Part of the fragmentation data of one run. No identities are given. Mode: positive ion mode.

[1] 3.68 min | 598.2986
167.0712 : 1642, 181.0537 : 2201, 184.0730 : 10000, 184.1079 : 1381, 185.0759 : 2649, 186.0776 : 1231, 321.1578 : 1306, 375.1646 : 1268
382.1204 : 1455, 383.2034 : 1268, 388.1076 : 1231, 587.2003 : 1231, 596.3416 : 2388, 598.2969 : 4365

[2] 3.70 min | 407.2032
125.0966 : 2258, 141.0724 : 1613, 203.0899 : 2258, 207.1013 : 2258, 227.1344 : 2688, 251.1249 : 3547, 263.0488 : 1720, 270.0913 : 1720
279.1666 : 1936, 293.1529 : 1666, 373.1875 : 1774, 390.1938 : 2043, 400.1461 : 1666, 407.2059 : 10000

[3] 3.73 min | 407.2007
131.0847 : 6349, 140.0948 : 6732, 151.1180 : 6732, 195.0139 : 5962, 228.0993 : 7115, 233.1081 : 6349, 234.1239 : 7889, 275.0869 : 7502
279.1598 : 6153, 291.1152 : 7889, 333.1755 : 6540, 351.1825 : 6349, 374.1931 : 6153, 405.2025 : 10000

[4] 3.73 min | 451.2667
107.0870 : 1384, 123.0778 : 1384, 149.0977 : 1461, 175.1195 : 1384, 262.1321 : 1461, 293.1400 : 1384, 295.1576 : 1654, 334.1852 : 1846
406.2319 : 1538, 417.2533 : 1654, 432.2251 : 1346, 449.2144 : 3269, 449.2523 : 2000, 451.2687 : 10000

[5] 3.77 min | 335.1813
95.0839 : 2371, 141.0864 : 2444, 151.0689 : 2742, 160.0696 : 2888, 160.1250 : 2296, 183.1066 : 2222, 230.0432 : 2815, 233.0767 : 2888
237.0888 : 2296, 245.1689 : 2222, 271.0933 : 2371, 272.1508 : 2444, 319.1443 : 2444, 335.1816 : 10000

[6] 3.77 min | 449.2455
141.0911 : 3809, 189.1070 : 3904, 227.1244 : 5142, 228.1443 : 3999, 237.1113 : 3618, 245.1427 : 3809, 291.1544 : 3809, 351.1859 : 3523
413.2191 : 4285, 429.2047 : 3809, 431.2288 : 5142, 433.2584 : 5049, 447.2036 : 3809, 449.2508 : 10000

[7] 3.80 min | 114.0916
95.0839 : 1038, 114.0925 : 10000

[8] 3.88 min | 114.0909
114.0913 : 10000, 114.3567 : 580

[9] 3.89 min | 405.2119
171.0989 : 2479, 197.1149 : 1611, 199.0977 : 1694, 211.1300 : 1488, 217.1066 : 3967, 227.1286 : 9297, 228.1295 : 2520, 241.0828 : 1488
243.1994 : 1694, 245.1391 : 4463, 373.2193 : 2273, 387.2018 : 10000, 388.2100 : 1859, 403.1814 : 1488

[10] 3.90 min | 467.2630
161.0969 : 2390, 182.1272 : 2578, 251.1628 : 2766, 267.0908 : 2201, 309.1278 : 2201, 324.2021 : 2452, 349.1606 : 3333, 409.2278 : 3333
432.2088 : 2515, 433.2215 : 2642, 449.2327 : 4150, 465.2466 : 4780, 465.2838 : 4214, 467.2588 : 10000

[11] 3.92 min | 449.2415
123.0800 : 10000, 138.0539 : 7333, 141.0770 : 7109, 141.1149 : 9772, 161.0715 : 7777, 163.0464 : 7553, 167.1107 : 7777, 204.0716 : 8888
291.1308 : 8445, 301.1511 : 7333, 394.2535 : 7333, 430.1306 : 7333, 433.2048 : 8664, 447.2386 : 7553

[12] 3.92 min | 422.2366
89.0598 : 7086, 151.0641 : 7504, 170.0832 : 6045, 188.1096 : 8963, 201.1660 : 6877, 294.2141 : 6668, 335.1944 : 7504, 337.2027 : 6459
339.1620 : 7709, 385.1667 : 6250, 389.1479 : 6459, 403.2273 : 9791, 405.2210 : 10000, 419.2837 : 6459

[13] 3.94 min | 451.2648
125.0943 : 1461, 163.1152 : 1506, 171.0768 : 1506, 234.0752 : 1598, 242.1167 : 1461, 251.1598 : 1873, 277.1438 : 1416, 306.1274 : 1553
339.1291 : 1461, 392.2183 : 1735, 407.1798 : 1506, 435.2624 : 1553, 449.2495 : 7168, 451.2656 : 10000

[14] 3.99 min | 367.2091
99.0450 : 3425, 117.0684 : 3333, 130.0514 : 3057, 225.0893 : 3057, 249.1481 : 2871, 265.1779 : 3057, 307.1487 : 2964, 331.1953 : 3147
333.2135 : 3704, 349.2387 : 2964, 351.2584 : 2964, 365.1927 : 3425, 365.2290 : 4075, 367.2091 : 10000

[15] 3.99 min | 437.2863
125.0942 : 2661, 147.0789 : 2903, 175.1088 : 2742, 185.0736 : 2742, 185.1344 : 2983, 227.1376 : 3064, 297.0386 : 3145, 385.2484 : 3225
399.4445 : 2661, 417.1248 : 3467, 419.2768 : 2661, 435.1891 : 2661, 435.2687 : 7500, 437.2898 : 10000

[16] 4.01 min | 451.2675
95.0859 : 1560, 221.1184 : 1348, 225.1552 : 1383, 245.1333 : 2128, 253.1025 : 1241, 261.1772 : 1666, 335.1813 : 3157, 377.1912 : 1348
394.2418 : 1595, 417.2347 : 1170, 433.2622 : 2482, 434.2609 : 1560, 449.2546 : 4929, 451.2691 : 10000

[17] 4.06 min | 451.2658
147.0767 : 938, 189.1098 : 1037, 209.0787 : 3777, 217.1390 : 1037, 245.1365 : 1111, 290.1498 : 889, 307.1636 : 1357, 335.1858 : 3013
363.1849 : 914, 431.2491 : 988, 433.2512 : 1753, 435.2676 : 914, 449.2508 : 1827, 451.2680 : 10000

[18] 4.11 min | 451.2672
99.0430 : 1737, 175.1009 : 1610, 209.0766 : 1526, 219.1093 : 1526, 235.1016 : 1483, 291.1584 : 2627, 309.1637 : 2457, 310.1665 : 1567
342.7212 : 1567, 414.2187 : 1823, 434.2603 : 1823, 449.2162 : 2754, 449.2495 : 4575, 451.2666 : 10000

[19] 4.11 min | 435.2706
91.0383 : 1581, 99.0529 : 1624, 135.0819 : 1752, 184.0942 : 1752, 189.1121 : 2222, 213.1145 : 6284, 227.1295 : 3462, 231.1217 : 5469
317.1373 : 1752, 328.1617 : 1581, 383.2117 : 2820, 401.2156 : 5981, 402.2222 : 4060, 435.2701 : 10000

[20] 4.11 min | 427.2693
109.0611 : 6726, 150.0963 : 5520, 177.1280 : 6210, 183.1362 : 7417, 190.1087 : 5175, 211.0958 : 10000, 258.1618 : 5865, 303.0824 : 5865
337.2024 : 5520, 365.1110 : 5175, 375.2248 : 7762, 395.2710 : 5520, 402.2277 : 6552, 413.1444 : 5175

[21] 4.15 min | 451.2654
106.0723 : 1384, 162.0660 : 1923, 183.0982 : 1423, 189.0554 : 1230, 227.0923 : 1346, 246.1393 : 1270, 251.1240 : 1962, 309.1665 : 1500
314.9878 : 1270, 333.1546 : 1307, 371.1858 : 1230, 426.1696 : 1461, 449.2518 : 7153, 451.2678 : 10000

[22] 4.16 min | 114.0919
104.0190 : 472, 110.5341 : 1339, 114.0931 : 10000

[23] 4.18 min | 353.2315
121.0250 : 1592, 127.0732 : 1891, 133.0941 : 1542, 179.1053 : 1642, 183.0957 : 1692, 190.0948 : 1592, 209.1062 : 1592, 248.0648 : 1443
257.1534 : 1343, 263.1646 : 1343, 346.1694 : 1741, 351.1592 : 1493, 351.2155 : 2488, 353.2319 : 10000

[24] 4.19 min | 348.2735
110.0449 : 5000, 113.0610 : 4517, 119.0917 : 5161, 125.0986 : 5322, 153.0911 : 5000, 173.1143 : 10000, 211.1247 : 5000, 211.1616 : 5322
241.1505 : 5000, 249.1167 : 5483, 257.1197 : 4678, 283.0861 : 5322, 299.0533 : 4678, 322.8369 : 5161

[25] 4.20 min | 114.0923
96.0768 : 2671, 114.0922 : 10000

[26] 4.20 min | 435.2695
112.0489 : 887, 129.0540 : 985, 149.1339 : 764, 175.1139 : 788, 176.9874 : 813, 180.1328 : 813, 249.1479 : 764, 279.0994 : 887
284.0819 : 862, 289.1289 : 1035, 377.2368 : 1478, 385.2325 : 985, 433.2351 : 1897, 435.2690 : 10000

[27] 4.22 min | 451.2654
95.0489 : 1528, 99.0439 : 1572, 167.1039 : 1616, 203.1335 : 1528, 207.0704 : 1572, 219.1061 : 1703, 227.0795 : 1747, 245.1344 : 1528
251.1303 : 2839, 344.6960 : 1791, 397.2053 : 1572, 433.2525 : 2096, 449.2527 : 6157, 451.2676 : 10000

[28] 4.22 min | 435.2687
124.0472 : 1506, 137.0563 : 1274, 259.1160 : 1312, 263.1676 : 1737, 281.1292 : 1467, 311.2499 : 1312, 377.2328 : 1969, 399.2547 : 1621
417.2304 : 1390, 418.2639 : 1583, 419.2462 : 1506, 433.2198 : 1776, 433.2601 : 2394, 435.2700 : 10000

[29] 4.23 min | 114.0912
113.9584 : 930, 114.0910 : 10000

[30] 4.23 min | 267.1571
85.0666 : 3030, 99.0846 : 2349, 112.9868 : 2349, 143.1112 : 3030, 161.0959 : 2046, 177.0960 : 2122, 207.1266 : 2803, 231.1286 : 2576
239.0489 : 2046, 249.1405 : 3105, 249.1825 : 2500, 260.1300 : 2046, 265.1258 : 2046, 267.1556 : 10000

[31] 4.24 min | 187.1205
107.0841 : 978, 159.0861 : 933, 163.0159 : 933, 163.1161 : 667, 169.0666 : 1200, 171.0742 : 1200, 187.1202 : 10000

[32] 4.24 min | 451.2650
109.0965 : 1937, 120.0849 : 1532, 135.0751 : 1351, 207.0897 : 1442, 225.1045 : 1261, 265.1587 : 1306, 268.1538 : 1396, 333.1720 : 2252
345.2182 : 1487, 375.1684 : 1261, 391.2117 : 1396, 408.1447 : 1577, 449.2498 : 6665, 451.2689 : 10000

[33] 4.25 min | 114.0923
97.0652 : 1390, 114.0920 : 10000

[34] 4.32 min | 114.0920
96.0730 : 1801, 114.0917 : 10000

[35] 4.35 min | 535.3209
184.0779 : 2688, 208.0362 : 2773, 217.1063 : 2688, 232.0925 : 2856, 235.1364 : 2942, 289.1291 : 3110, 349.2124 : 3276, 453.2436 : 3110
477.2899 : 2773, 480.3517 : 2773, 517.3229 : 3696, 533.2723 : 5464, 533.3079 : 8320, 535.3189 : 10000

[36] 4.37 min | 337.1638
91.0591 : 2756, 93.0731 : 2441, 95.0838 : 2441, 101.0548 : 2362, 113.1329 : 2205, 131.0799 : 3071, 183.1387 : 3464, 191.0680 : 2520
211.0949 : 2834, 236.0930 : 2678, 309.1061 : 2756, 327.1736 : 2284, 335.2211 : 2520, 337.1611 : 10000

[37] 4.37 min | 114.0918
97.0631 : 1309, 114.0915 : 10000

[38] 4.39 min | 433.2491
153.0899 : 3238, 167.0603 : 3144, 175.1139 : 3524, 183.0148 : 3715, 185.1141 : 3620, 217.1414 : 3428, 227.1300 : 7906, 248.0615 : 3048
277.1731 : 3238, 351.2266 : 6856, 389.2336 : 3238, 397.2740 : 3238, 415.2365 : 4762, 433.2507 : 10000

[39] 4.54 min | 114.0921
113.0249 : 2130, 114.0605 : 3147, 114.0917 : 10000

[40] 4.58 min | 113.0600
95.0742 : 278, 113.0603 : 10000

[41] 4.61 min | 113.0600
96.0806 : 1206, 113.0604 : 10000

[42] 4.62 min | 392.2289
113.0600 : 10000, 113.0969 : 424, 114.0637 : 1512, 373.2394 : 415, 392.2260 : 1891

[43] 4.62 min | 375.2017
113.0607 : 10000, 114.0625 : 1526, 133.0985 : 1165, 165.0918 : 1205, 167.0731 : 1044, 189.1156 : 1486, 211.1021 : 1445, 219.1000 : 1205
252.0963 : 1687, 257.1065 : 1085, 312.1982 : 1366, 321.1926 : 1165, 347.0773 : 1085, 359.1718 : 1326

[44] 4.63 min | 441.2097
99.0448 : 1698, 105.0717 : 718, 125.0628 : 765, 165.0867 : 981, 174.1375 : 742, 230.0851 : 814, 306.1788 : 814, 355.1778 : 814
371.2241 : 814, 400.2962 : 933, 403.3180 : 861, 416.2217 : 742, 439.2360 : 1937, 441.2085 : 10000

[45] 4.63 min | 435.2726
113.0595 : 2163, 135.1210 : 907, 171.1206 : 907, 179.0145 : 861, 183.1359 : 861, 184.0696 : 837, 193.0826 : 790, 259.1030 : 814
260.0720 : 767, 317.1687 : 861, 341.1849 : 767, 427.2267 : 977, 433.2524 : 2861, 435.2698 : 10000

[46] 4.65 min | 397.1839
97.1102 : 994, 129.0631 : 1144, 184.0860 : 1024, 207.1409 : 1085, 211.1326 : 1837, 237.0242 : 964, 249.1467 : 1295, 266.1190 : 1115
319.1191 : 1115, 361.2411 : 964, 381.2193 : 994, 387.6833 : 964, 395.2311 : 994, 397.1858 : 10000

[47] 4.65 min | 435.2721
99.0469 : 1161, 113.0607 : 1332, 165.0894 : 1416, 191.1065 : 1020, 227.1422 : 1304, 275.1609 : 1133, 359.1873 : 1190, 413.2129 : 991
417.2531 : 1274, 419.1851 : 1304, 432.2761 : 991, 433.2169 : 1643, 433.2535 : 2578, 435.2742 : 10000

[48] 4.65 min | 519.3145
125.0941 : 2026, 147.1102 : 2157, 159.1260 : 2026, 211.1296 : 3530, 213.1658 : 2418, 273.1265 : 2222, 293.1784 : 2810, 295.0989 : 2288
323.1983 : 2418, 333.1406 : 2026, 359.2088 : 3333, 502.3037 : 2091, 517.2972 : 4119, 519.3220 : 10000

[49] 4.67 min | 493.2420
123.0422 : 1080, 125.0976 : 1136, 167.1040 : 1136, 227.1259 : 1960, 249.1104 : 2783, 250.1127 : 1591, 251.1604 : 1080, 261.1103 : 1080
261.1811 : 1165, 267.1279 : 2216, 267.1561 : 1193, 357.2082 : 1449, 491.2672 : 1449, 493.2370 : 10000

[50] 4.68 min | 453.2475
126.0983 : 1274, 159.1133 : 1274, 185.1131 : 1235, 211.0961 : 1274, 215.1445 : 1312, 247.0931 : 1312, 267.1216 : 1969, 355.6817 : 1312
410.2304 : 1274, 443.1541 : 1351, 451.2284 : 2974, 451.2708 : 3591, 451.3119 : 1312, 453.2465 : 10000

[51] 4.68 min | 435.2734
179.1093 : 1417, 209.0943 : 1379, 233.0732 : 1302, 247.1432 : 1302, 265.1580 : 1302, 267.1952 : 1456, 281.1423 : 1302, 340.2035 : 1532
362.1559 : 1342, 399.2363 : 1379, 400.2502 : 1915, 419.2908 : 1648, 433.2571 : 2375, 435.2740 : 10000

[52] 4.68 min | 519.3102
134.1044 : 3848, 137.1075 : 3957, 165.1251 : 3736, 181.0897 : 3957, 210.0688 : 4066, 325.1471 : 5167, 473.2793 : 3848, 501.2627 : 4287
503.3343 : 4727, 517.2449 : 3957, 517.2810 : 5055, 517.3123 : 4175, 517.3423 : 5716, 519.3110 : 10000

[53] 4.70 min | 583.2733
125.0945 : 2465, 159.1185 : 2957, 209.1191 : 2605, 251.0691 : 2888, 313.1669 : 2465, 322.1322 : 2676, 395.1728 : 2465, 400.1929 : 2605
419.7602 : 2605, 439.1891 : 3027, 546.3148 : 2534, 581.2591 : 2817, 581.3351 : 3311, 583.2723 : 10000

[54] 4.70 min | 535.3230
104.1133 : 2715, 184.0707 : 6558, 194.0997 : 2981, 333.1660 : 3445, 335.1813 : 3047, 378.2328 : 2649, 393.2196 : 3708, 395.1414 : 2450
418.2030 : 2517, 477.3011 : 2847, 518.3267 : 3047, 533.2712 : 3840, 533.3016 : 8345, 535.3235 : 10000

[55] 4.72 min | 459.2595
153.0975 : 3157, 227.1280 : 3684, 228.1262 : 3333, 233.1223 : 4648, 245.1343 : 4211, 253.1432 : 10000, 254.1554 : 3596, 271.1563 : 3596
271.2048 : 3508, 323.1234 : 3420, 382.2330 : 3157, 425.2499 : 3860, 441.2447 : 5088, 457.2795 : 4912

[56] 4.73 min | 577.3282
125.0965 : 6029, 174.1168 : 5587, 227.1230 : 5145, 249.0759 : 6322, 268.1536 : 5736, 281.0828 : 5293, 384.2134 : 5438, 397.2305 : 7645
398.2317 : 5000, 464.2756 : 6616, 501.2900 : 5293, 561.3087 : 7203, 573.8084 : 5438, 575.3204 : 10000

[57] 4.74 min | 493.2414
99.0450 : 765, 111.0667 : 842, 134.0700 : 867, 181.0535 : 842, 192.1459 : 791, 220.1067 : 791, 249.0896 : 791, 275.1578 : 765
347.2188 : 867, 363.6891 : 919, 428.3601 : 791, 475.2674 : 969, 491.2296 : 1479, 493.2404 : 10000

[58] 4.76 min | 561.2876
175.1141 : 6843, 177.0590 : 5131, 213.1107 : 5527, 229.0716 : 5000, 259.1578 : 5131, 319.1869 : 5000, 355.2206 : 5527, 361.1944 : 4738
369.2297 : 4607, 386.2262 : 4869, 387.2366 : 6974, 397.2185 : 6843, 415.2330 : 10000, 503.2938 : 4607

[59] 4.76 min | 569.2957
149.0944 : 728, 171.1006 : 1194, 251.1269 : 653, 304.1555 : 728, 311.3277 : 653, 351.1235 : 634, 354.1752 : 746, 381.1932 : 1008
409.2219 : 802, 415.2451 : 877, 424.1964 : 1045, 523.2592 : 671, 567.3922 : 877, 569.2941 : 10000

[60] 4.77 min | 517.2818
125.0679 : 6391, 151.1109 : 5079, 165.0210 : 5243, 295.1754 : 5571, 301.1656 : 5571, 349.0927 : 5735, 359.1849 : 5243, 371.1837 : 6883
433.1726 : 5899, 453.2621 : 5571, 483.3335 : 5407, 501.3199 : 10000, 507.2258 : 5735, 515.2681 : 7539

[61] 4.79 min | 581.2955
101.0611 : 1616, 145.0526 : 1442, 213.0763 : 1747, 235.1277 : 1354, 258.1111 : 1442, 353.2982 : 1398, 382.2414 : 1398, 393.1931 : 1616
437.2517 : 2009, 463.2767 : 1703, 561.3647 : 1442, 562.1907 : 1572, 579.3521 : 4148, 581.2946 : 10000

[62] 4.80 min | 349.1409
123.0514 : 10000, 126.0339 : 7608, 127.0757 : 6519, 129.0544 : 6302, 169.1263 : 6302, 173.0675 : 8259, 203.1142 : 6302, 210.1186 : 6958
214.0716 : 8042, 286.1710 : 6519, 320.1524 : 6958, 329.0576 : 7392, 347.1923 : 9344, 349.1389 : 7825

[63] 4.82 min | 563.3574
153.0925 : 2482, 155.0899 : 2773, 246.0365 : 2554, 261.0399 : 2920, 265.1519 : 2847, 321.1146 : 2993, 349.1967 : 2554, 433.2526 : 2700
463.2832 : 2773, 504.1833 : 2700, 545.3531 : 2554, 561.3013 : 2920, 561.3445 : 6060, 563.3542 : 10000

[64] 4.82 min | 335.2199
101.0629 : 1704, 105.0372 : 2329, 105.0698 : 1591, 137.0961 : 1477, 171.1183 : 2329, 173.1327 : 1648, 187.1356 : 1875, 255.0641 : 1761
292.7910 : 1875, 293.7118 : 2102, 299.1153 : 1534, 325.1454 : 1534, 333.1735 : 4033, 335.2171 : 10000

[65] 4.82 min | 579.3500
145.1099 : 2869, 261.1075 : 2869, 277.1434 : 3279, 291.0897 : 2869, 330.2719 : 3196, 333.1997 : 3770, 335.2205 : 3525, 365.1946 : 3442
393.2027 : 2869, 475.3022 : 3362, 517.2888 : 4180, 533.7966 : 3525, 577.3065 : 10000, 579.3455 : 7129

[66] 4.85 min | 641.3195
127.0776 : 7969, 165.0945 : 7533, 214.1293 : 5506, 224.0656 : 5218, 285.1807 : 5506, 312.2231 : 4926, 320.1908 : 5218, 361.0996 : 5362
396.1674 : 5362, 397.0281 : 7389, 480.2119 : 5506, 570.3260 : 4926, 627.2587 : 7389, 639.3126 : 10000

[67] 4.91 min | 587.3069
163.1171 : 3660, 213.1125 : 6069, 227.1307 : 6069, 233.9982 : 3394, 239.1421 : 3572, 245.1398 : 7944, 277.1443 : 4553, 358.1910 : 3572
383.2104 : 7144, 399.2108 : 4285, 413.2083 : 3303, 569.2946 : 10000, 570.2960 : 4019, 585.3615 : 3481

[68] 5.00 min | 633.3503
121.1040 : 4595, 133.0735 : 3694, 184.0673 : 3784, 209.1178 : 4233, 227.1298 : 10000, 245.1356 : 4324, 415.2347 : 8828, 427.2333 : 4685
444.2641 : 4233, 445.2492 : 3875, 569.3378 : 3875, 587.3407 : 5044, 615.3435 : 6128, 631.3653 : 4685

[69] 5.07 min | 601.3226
123.0809 : 2429, 169.0861 : 2024, 171.1001 : 1984, 189.1142 : 2064, 213.1100 : 1498, 227.1334 : 3684, 266.1846 : 1620, 395.2069 : 2267
397.2244 : 4089, 413.2191 : 6763, 415.2340 : 1863, 583.3109 : 10000, 584.3099 : 2106, 585.3041 : 2146

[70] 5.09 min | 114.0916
97.0339 : 3245, 97.0673 : 3420, 114.0928 : 10000

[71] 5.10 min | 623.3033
189.1105 : 358, 209.0778 : 1219, 214.1150 : 341, 227.1277 : 529, 245.1378 : 341, 267.0981 : 421, 335.1813 : 394, 400.2332 : 565
435.1986 : 1263, 437.2151 : 914, 621.2880 : 376, 621.3317 : 825, 621.4047 : 538, 623.3032 : 10000

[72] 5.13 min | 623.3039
114.1287 : 2454, 190.1169 : 2147, 191.0626 : 2454, 227.1323 : 2086, 261.1043 : 3496, 306.1862 : 2086, 365.2327 : 2147, 387.2367 : 2208
442.2623 : 2700, 604.3630 : 2639, 620.3682 : 4233, 621.3120 : 2271, 621.3654 : 4968, 623.3071 : 10000

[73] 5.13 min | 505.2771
85.0649 : 1807, 133.0390 : 1868, 182.1270 : 1807, 197.1162 : 1927, 246.0646 : 2289, 308.1408 : 1868, 317.1752 : 5664, 318.1767 : 2169
325.1024 : 1807, 331.1865 : 2169, 353.7993 : 1927, 356.6745 : 1807, 503.3391 : 4158, 505.2800 : 10000

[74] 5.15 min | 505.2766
96.0885 : 2064, 116.9886 : 2388, 120.0935 : 2323, 283.1597 : 2903, 317.1680 : 6582, 325.2350 : 2129, 391.2282 : 2129, 429.2547 : 2258
469.2978 : 2323, 469.3530 : 2323, 502.3246 : 2644, 503.2417 : 3032, 503.3332 : 4646, 505.2779 : 10000

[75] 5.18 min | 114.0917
113.9922 : 2162, 114.0903 : 10000

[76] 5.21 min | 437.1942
95.0513 : 1576, 109.1025 : 1685, 111.0813 : 2445, 123.0798 : 1902, 167.1013 : 1631, 203.1789 : 2174, 209.1521 : 1848, 249.1448 : 1793
253.1180 : 1848, 273.1396 : 1685, 368.0045 : 1685, 435.2237 : 2283, 435.2735 : 5488, 437.1942 : 10000

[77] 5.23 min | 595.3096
139.0784 : 1450, 140.0901 : 1561, 149.1003 : 1263, 227.1281 : 1934, 231.1080 : 1263, 297.1614 : 1487, 335.2139 : 1934, 349.2076 : 1412
411.2165 : 1301, 437.2184 : 1672, 577.3830 : 1487, 580.2817 : 1263, 593.3314 : 4497, 595.3120 : 10000

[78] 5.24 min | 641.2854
83.0475 : 4468, 138.1336 : 4575, 209.1142 : 4788, 226.1397 : 4468, 227.0630 : 6172, 227.1291 : 6597, 233.1257 : 4363, 263.0768 : 7236
376.1684 : 4255, 453.1778 : 7871, 471.1926 : 6914, 638.3854 : 5425, 639.3298 : 5640, 641.2805 : 10000

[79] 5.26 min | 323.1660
134.0793 : 1338, 176.0593 : 1190, 176.0849 : 4497, 178.0967 : 2045, 189.0927 : 1785, 191.0918 : 1227, 202.0920 : 1263, 203.1053 : 2081
207.1354 : 1301, 215.1116 : 1376, 230.1278 : 1301, 259.1648 : 2715, 280.1086 : 1227, 323.1617 : 10000

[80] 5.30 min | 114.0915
114.0922 : 10000

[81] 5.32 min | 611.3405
171.1390 : 1357, 187.1546 : 1643, 215.1272 : 1357, 217.1943 : 1428, 225.1078 : 1322, 263.1307 : 1357, 301.1507 : 1285, 409.2217 : 1750
423.2196 : 1750, 423.2450 : 2000, 427.2382 : 2000, 597.3197 : 1465, 609.3339 : 3679, 611.3387 : 10000

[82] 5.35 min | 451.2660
149.0562 : 1714, 155.1072 : 1714, 167.1428 : 1886, 182.0463 : 1829, 223.0950 : 1829, 263.1637 : 2114, 264.1688 : 2915, 276.1331 : 2000
280.1951 : 1886, 299.1840 : 1771, 335.0699 : 1829, 413.2939 : 1829, 449.2844 : 2343, 451.2651 : 10000

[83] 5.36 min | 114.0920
93.8335 : 1118, 114.0900 : 10000

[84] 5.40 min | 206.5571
105.0329 : 6587, 160.9933 : 8291, 179.0078 : 6587, 184.0049 : 6099, 186.0392 : 10000, 197.0155 : 6587, 201.0047 : 3660, 204.0542 : 8291

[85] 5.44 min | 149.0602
105.0341 : 1205, 149.0595 : 10000

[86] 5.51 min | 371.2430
109.1047 : 1118, 125.0957 : 2141, 126.1007 : 1022, 127.1163 : 1470, 155.1089 : 1150, 165.0920 : 1022, 189.1116 : 1917, 199.0782 : 1022
227.1213 : 1533, 246.1489 : 1054, 277.1931 : 991, 323.2198 : 1693, 369.2380 : 1438, 371.2427 : 10000

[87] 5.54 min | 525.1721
106.0486 : 754, 173.0803 : 518, 331.1810 : 518, 333.0900 : 577, 358.1655 : 518, 359.1385 : 666, 361.2797 : 769, 389.1358 : 518
429.2014 : 592, 444.2540 : 503, 445.0687 : 562, 523.2847 : 917, 523.3233 : 621, 525.1742 : 10000

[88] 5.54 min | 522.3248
106.0513 : 5654, 125.0742 : 2361, 143.1090 : 2546, 145.1003 : 2361, 149.0604 : 10000, 183.1389 : 2112, 191.1012 : 2484, 194.1038 : 2236
293.1041 : 3604, 360.2813 : 5654, 361.2770 : 2671, 503.2359 : 2361, 505.3557 : 2610, 520.3442 : 3789

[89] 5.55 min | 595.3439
93.0732 : 2273, 165.0947 : 2222, 167.1057 : 1919, 209.1120 : 1818, 253.1358 : 2070, 266.1550 : 2424, 341.6897 : 1970, 351.2086 : 3333
405.6979 : 2524, 407.2397 : 3384, 573.0692 : 2576, 593.3535 : 1970, 593.3945 : 1919, 595.3411 : 10000

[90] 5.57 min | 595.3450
107.0838 : 2688, 143.1087 : 2856, 226.0401 : 2773, 281.1791 : 2773, 297.2407 : 3025, 364.2547 : 2773, 385.2488 : 2856, 389.1934 : 2942
396.2226 : 2856, 527.3052 : 2856, 592.3465 : 3445, 593.3315 : 5127, 593.4077 : 3445, 595.3383 : 10000

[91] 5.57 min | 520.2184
108.0608 : 7143, 143.1063 : 9590, 149.0571 : 9590, 163.1528 : 6733, 179.0651 : 6938, 184.0772 : 9180, 245.1373 : 6733, 263.1610 : 6528
264.2541 : 7143, 278.1883 : 6733, 293.1768 : 10000, 330.2207 : 7348, 391.2082 : 6938, 520.2227 : 7957

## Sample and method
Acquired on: maXis
Run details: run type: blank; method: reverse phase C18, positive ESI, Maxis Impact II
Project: Lululemon clothes study
